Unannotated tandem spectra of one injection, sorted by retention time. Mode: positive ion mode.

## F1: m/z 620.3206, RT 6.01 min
[(148.009,6), (230.046,100), (231.049,13), (395.257,6), (413.268,29), (414.273,5), (484.251,5), (502.258,7), (520.270,9), (620.321,77)]

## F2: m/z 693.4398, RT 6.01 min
[(621.419,12), (622.423,4), (693.440,100)]

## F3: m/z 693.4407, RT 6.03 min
[(621.420,11), (622.424,3), (623.429,1), (693.441,100)]

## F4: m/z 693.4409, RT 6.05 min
[(621.420,13), (622.424,4), (623.427,1), (693.441,100)]

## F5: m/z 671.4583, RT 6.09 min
[(103.081,29), (117.095,12), (131.075,100), (132.079,12), (175.138,7), (189.116,7), (335.223,10), (357.281,18), (360.249,8), (669.418,5)]

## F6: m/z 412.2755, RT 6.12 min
[(133.106,11), (135.122,15), (147.121,13), (149.136,10), (161.136,12), (215.183,13), (247.172,14), (357.282,100), (358.283,22), (395.229,13)]

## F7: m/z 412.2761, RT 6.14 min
[(107.090,11), (119.090,10), (135.122,17), (147.122,15), (149.136,12), (161.136,15), (215.183,15), (357.282,100), (358.285,23), (395.229,11)]

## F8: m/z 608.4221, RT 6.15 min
[(357.282,100), (358.285,27), (413.239,5), (431.249,18), (432.253,5), (447.244,16), (449.260,40), (450.263,12), (467.270,18), (468.274,6)]

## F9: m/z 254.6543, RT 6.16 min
[(81.076,49), (93.075,57), (95.091,60), (105.075,86), (107.091,100), (170.082,59), (177.090,63), (184.098,49), (217.078,72), (225.136,99)]

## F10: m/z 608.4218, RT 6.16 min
[(357.282,100), (358.285,29), (431.249,16), (432.252,5), (447.244,15), (449.260,43), (450.262,12), (465.255,6), (467.270,17), (468.273,5)]

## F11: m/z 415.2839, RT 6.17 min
[(147.121,16), (149.137,14), (161.136,18), (247.172,14), (357.281,86), (358.285,26), (395.228,16), (413.243,59), (413.264,63), (415.283,100)]

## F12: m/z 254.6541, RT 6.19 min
[(91.060,54), (93.074,63), (95.092,62), (105.075,72), (107.091,71), (170.083,63), (177.090,57), (197.106,56), (217.079,71), (225.136,100)]

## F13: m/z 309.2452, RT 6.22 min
[(135.121,14), (145.106,14), (202.021,22), (220.031,33), (222.046,14), (230.017,30), (238.042,32), (240.058,18), (248.025,44), (266.037,100)]

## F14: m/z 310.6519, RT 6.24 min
[(123.049,16), (202.022,19), (204.037,18), (220.031,37), (222.047,22), (230.016,20), (238.041,50), (240.056,21), (248.027,54), (266.036,100)]

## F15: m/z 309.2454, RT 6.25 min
[(123.049,23), (202.023,20), (220.032,30), (222.047,21), (230.015,17), (238.042,40), (240.058,19), (248.026,52), (266.036,100), (267.040,15)]

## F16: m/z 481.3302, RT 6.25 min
[(149.101,5), (306.282,56), (307.284,17), (397.273,11), (414.239,4), (432.252,6), (437.264,16), (438.266,4), (450.264,10), (481.330,100)]

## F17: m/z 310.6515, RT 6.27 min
[(202.021,21), (204.036,14), (220.032,32), (222.049,22), (230.015,17), (238.042,36), (240.057,26), (248.026,46), (266.036,100), (284.044,11)]

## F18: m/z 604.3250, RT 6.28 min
[(192.070,5), (214.051,100), (215.054,12), (355.265,6), (357.280,3), (413.268,41), (414.272,11), (431.284,3), (604.326,85)]

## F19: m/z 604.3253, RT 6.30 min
[(192.070,4), (214.051,100), (215.054,13), (355.266,5), (357.279,5), (413.269,39), (414.271,13), (431.275,6), (602.325,4), (604.326,88)]

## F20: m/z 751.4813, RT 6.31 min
[(131.075,1), (137.064,1), (679.460,7), (680.466,3), (681.468,1), (751.482,100)]

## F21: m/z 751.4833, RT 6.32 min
[(131.074,1), (137.063,1), (679.462,8), (680.465,3), (681.465,1), (751.482,100)]

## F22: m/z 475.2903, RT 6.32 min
[(131.073,12), (201.101,13), (306.281,44), (413.235,14), (431.247,20), (439.279,23), (439.780,15), (449.259,25), (473.329,15), (475.291,100)]

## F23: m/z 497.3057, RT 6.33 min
[(131.074,13), (184.075,6), (259.142,6), (367.219,13), (385.227,6), (461.293,29), (461.797,14), (494.348,5), (495.309,46), (497.308,100)]

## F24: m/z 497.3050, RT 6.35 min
[(131.075,11), (335.193,7), (367.219,12), (385.226,8), (449.258,6), (461.290,29), (461.793,23), (462.296,7), (495.310,68), (497.307,100)]

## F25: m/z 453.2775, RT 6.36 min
[(165.096,12), (173.135,14), (282.281,16), (357.279,14), (415.279,12), (431.249,14), (449.263,18), (450.408,15), (451.407,13), (453.277,100)]

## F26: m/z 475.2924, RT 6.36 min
[(131.074,13), (266.038,14), (306.280,35), (413.239,23), (431.245,24), (439.281,20), (439.787,13), (449.259,40), (473.323,19), (475.290,100)]

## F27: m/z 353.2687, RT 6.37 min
[(107.090,10), (119.091,12), (127.077,10), (133.105,15), (135.121,11), (147.121,14), (161.136,12), (179.037,46), (215.184,11), (353.269,100)]

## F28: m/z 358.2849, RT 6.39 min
[(95.090,60), (107.090,80), (119.091,85), (121.106,62), (133.105,93), (135.121,77), (147.121,85), (149.137,65), (161.136,100), (215.184,91)]

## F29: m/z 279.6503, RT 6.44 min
[(104.110,57), (105.076,30), (112.996,46), (131.006,33), (136.934,35), (172.956,33), (184.077,100), (198.972,35), (216.980,33), (228.981,30)]

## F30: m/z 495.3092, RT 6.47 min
[(184.079,6), (188.147,10), (222.131,36), (327.189,9), (335.213,16), (353.204,7), (367.217,8), (411.254,10), (461.293,6), (495.309,100)]

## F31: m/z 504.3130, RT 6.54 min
[(131.075,15), (201.099,5), (230.121,4), (259.142,5), (468.300,32), (468.799,17), (469.298,3), (501.358,10), (502.356,4), (504.311,100)]

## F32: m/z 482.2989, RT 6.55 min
[(131.074,8), (149.100,8), (201.099,12), (308.298,44), (309.303,10), (446.288,31), (446.789,12), (447.294,6), (479.281,6), (482.298,100)]

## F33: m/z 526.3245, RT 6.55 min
[(103.081,2), (131.075,10), (201.100,5), (230.120,4), (259.141,3), (288.161,2), (490.315,39), (490.816,24), (491.318,7), (526.325,100)]

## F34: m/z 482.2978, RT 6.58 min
[(131.074,5), (201.097,4), (308.296,51), (309.300,14), (446.287,14), (446.786,9), (447.295,7), (464.278,3), (479.275,4), (482.298,100)]

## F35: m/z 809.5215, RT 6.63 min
[(131.075,1), (351.252,1), (483.308,1), (737.503,4), (738.508,1), (809.523,100)]

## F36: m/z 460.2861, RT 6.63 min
[(149.101,23), (151.079,72), (152.082,10), (157.106,9), (159.121,13), (173.138,10), (189.132,11), (191.111,33), (424.272,8), (460.285,100)]

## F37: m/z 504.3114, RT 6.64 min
[(131.077,6), (335.189,3), (468.301,16), (468.801,8), (469.296,6), (501.299,5), (501.354,14), (502.318,3), (502.358,6), (504.311,100)]

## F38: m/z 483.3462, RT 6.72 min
[(109.107,1), (308.295,4), (309.296,1), (350.247,1), (353.203,1), (446.291,2), (463.288,1), (480.271,6), (481.326,11), (483.347,100)]

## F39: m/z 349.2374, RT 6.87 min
[(121.033,6), (123.048,10), (149.060,4), (151.082,4), (177.110,4), (261.107,4), (335.185,6), (337.205,8), (347.251,4), (349.238,100)]

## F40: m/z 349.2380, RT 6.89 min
[(81.075,5), (105.076,5), (123.050,19), (135.123,7), (151.081,14), (209.118,5), (214.075,6), (327.194,6), (337.205,12), (349.237,100)]

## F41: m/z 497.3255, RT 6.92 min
[(101.076,1), (104.111,1), (131.072,1), (184.077,5), (185.077,1), (353.199,1), (415.327,1), (481.323,1), (495.308,13), (497.326,100)]

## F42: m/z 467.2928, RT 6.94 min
[(149.102,13), (189.129,8), (292.311,5), (389.220,7), (427.279,9), (431.289,6), (465.300,21), (467.294,100)]

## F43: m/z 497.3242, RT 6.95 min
[(104.111,1), (117.096,1), (184.076,3), (415.324,1), (431.243,1), (433.258,1), (479.319,1), (495.310,10), (497.325,100)]

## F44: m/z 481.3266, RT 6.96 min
[(104.112,7), (165.093,11), (184.076,12), (187.040,4), (224.094,8), (317.244,6), (445.285,4), (479.284,4), (479.313,4), (481.329,100)]

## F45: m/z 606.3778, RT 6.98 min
[(103.080,4), (131.075,14), (142.943,2), (201.100,3), (259.140,2), (570.368,24), (570.870,16), (571.370,6), (603.410,2), (606.380,100)]

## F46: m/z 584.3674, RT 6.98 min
[(103.079,3), (131.075,14), (194.111,2), (230.119,2), (259.141,3), (548.357,28), (548.859,19), (549.357,7), (549.861,3), (584.366,100)]

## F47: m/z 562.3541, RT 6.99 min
[(103.080,2), (131.075,15), (230.120,3), (259.141,3), (491.309,2), (509.315,2), (526.342,30), (526.844,18), (527.343,6), (562.353,100)]

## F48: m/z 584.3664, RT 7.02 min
[(117.094,2), (131.075,11), (175.137,2), (230.120,3), (548.354,27), (548.858,15), (549.357,6), (549.861,2), (555.366,2), (584.366,100)]

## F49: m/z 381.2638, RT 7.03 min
[(107.088,2), (121.107,3), (161.135,3), (261.102,3), (337.209,14), (338.212,5), (353.210,4), (355.217,9), (356.221,3), (381.264,100)]

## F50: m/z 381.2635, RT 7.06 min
[(159.120,4), (261.105,3), (319.190,4), (335.190,4), (337.207,19), (338.208,4), (351.187,6), (353.205,4), (355.219,12), (381.264,100)]

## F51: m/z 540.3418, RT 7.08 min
[(117.095,2), (131.076,3), (313.203,2), (504.331,6), (504.834,4), (505.337,2), (511.334,3), (511.837,1), (512.334,1), (540.340,100)]

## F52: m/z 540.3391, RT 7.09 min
[(117.095,1), (131.075,2), (419.225,2), (477.271,2), (504.328,4), (504.838,1), (511.339,2), (535.307,2), (538.446,1), (540.339,100)]

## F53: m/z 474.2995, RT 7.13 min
[(107.090,6), (165.094,11), (173.136,5), (201.102,6), (307.161,5), (438.290,39), (438.793,29), (439.305,5), (439.796,4), (474.301,100)]

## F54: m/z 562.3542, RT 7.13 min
[(131.074,4), (347.167,2), (526.344,10), (526.848,4), (527.343,2), (531.340,2), (533.349,5), (559.331,8), (560.335,3), (562.354,100)]

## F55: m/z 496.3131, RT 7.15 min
[(124.043,5), (149.137,3), (155.014,7), (449.255,7), (451.275,6), (477.294,3), (493.292,2), (494.332,3), (496.312,100)]

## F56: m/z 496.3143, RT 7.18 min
[(124.045,4), (131.075,2), (135.121,2), (155.015,3), (451.272,3), (467.314,3), (493.301,2), (493.335,2), (494.351,2), (496.314,100)]

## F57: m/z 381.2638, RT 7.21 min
[(123.049,45), (321.215,14), (322.222,7), (339.224,100), (340.225,21), (357.232,36), (358.239,11), (375.246,7), (379.247,21), (381.265,45)]

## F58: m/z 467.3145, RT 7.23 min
[(151.081,2), (194.130,1), (317.248,15), (318.251,2), (319.254,1), (321.213,1), (339.223,2), (357.233,2), (465.295,4), (467.314,100)]

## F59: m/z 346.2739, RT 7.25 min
[(345.242,11), (346.275,100)]

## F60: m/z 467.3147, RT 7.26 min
[(151.080,2), (315.231,1), (317.247,15), (318.252,3), (339.221,2), (357.232,2), (413.342,2), (464.312,1), (465.298,4), (467.315,100)]

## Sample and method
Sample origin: Mus musculus
Instrument: impact
Sample: material: feces; extract: 50% methanol; method: LC-MS C18 positive ESI, maXis Impact; treatment: Trypanosoma cruzi infection (CL+Luc); time: day 21 post-infection; health: Chagas disease (infected); latitude and longitude as deposited: 32.84 N, 117.26 W; infection phase: post
